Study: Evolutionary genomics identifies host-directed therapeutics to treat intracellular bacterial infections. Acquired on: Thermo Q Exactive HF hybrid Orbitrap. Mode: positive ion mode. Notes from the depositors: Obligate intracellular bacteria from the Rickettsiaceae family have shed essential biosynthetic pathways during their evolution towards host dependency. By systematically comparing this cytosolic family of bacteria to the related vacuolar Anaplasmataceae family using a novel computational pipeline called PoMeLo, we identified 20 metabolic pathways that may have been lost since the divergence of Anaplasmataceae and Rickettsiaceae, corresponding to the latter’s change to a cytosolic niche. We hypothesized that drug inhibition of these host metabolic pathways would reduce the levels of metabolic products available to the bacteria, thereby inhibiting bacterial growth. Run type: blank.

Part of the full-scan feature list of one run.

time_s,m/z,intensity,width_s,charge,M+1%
160,398.3741,3.4e5,6,1,25
160,427.4259,2.0e5,6,1,41
160,385.3788,2.0e5,6,1,29
160,392.2918,1.5e5,6,-,-
160,319.2997,1.1e5,6,-,-
161,884.1344,1.1e5,3,1,36
161,889.0895,7.5e4,3,-,-
161,377.2286,1.9e5,3,1,26
161,464.3342,9.2e4,3,1,32
161,393.2970,7.3e4,8,-,-
161,478.3497,8.5e4,3,1,28
161,484.4362,7.2e4,8,-,-
162,461.3602,9.4e4,5,-,-
162,804.6045,8.6e4,3,-,-
163,674.4629,7.4e4,3,-,-
164,760.5796,1.6e5,4,1,45
164,392.3737,8.4e4,8,-,-
164,400.3792,7.6e4,3,-,-
164,352.3209,1.3e5,3,1,20
164,374.3028,8.3e4,3,1,32
165,716.5521,2.0e5,3,1,33
166,672.5257,3.0e5,3,1,38
166,433.3654,7.8e4,3,1,36
167,628.4996,4.1e5,4,1,39
168,311.2944,8.9e4,3,-,-
171,386.3632,1.3e5,2,-,-
172,457.3500,8.2e4,3,-,-
172,435.3685,7.4e4,3,-,-
173,391.3419,1.7e5,3,-,-
173,413.3239,1.1e5,4,1,25
173,478.4477,8.3e4,4,-,-
173,398.3629,2.4e5,3,1,24
174,347.3157,1.6e5,3,-,-
174,386.3259,1.1e5,3,-,-
174,364.3423,3.3e5,3,1,19
174,392.3738,1.1e5,3,-,-
174,903.1054,1.2e5,2,1,36
174,369.2976,1.1e5,3,-,-
174,926.1816,7.6e4,2,-,-
175,415.0427,2.1e5,3,1,19
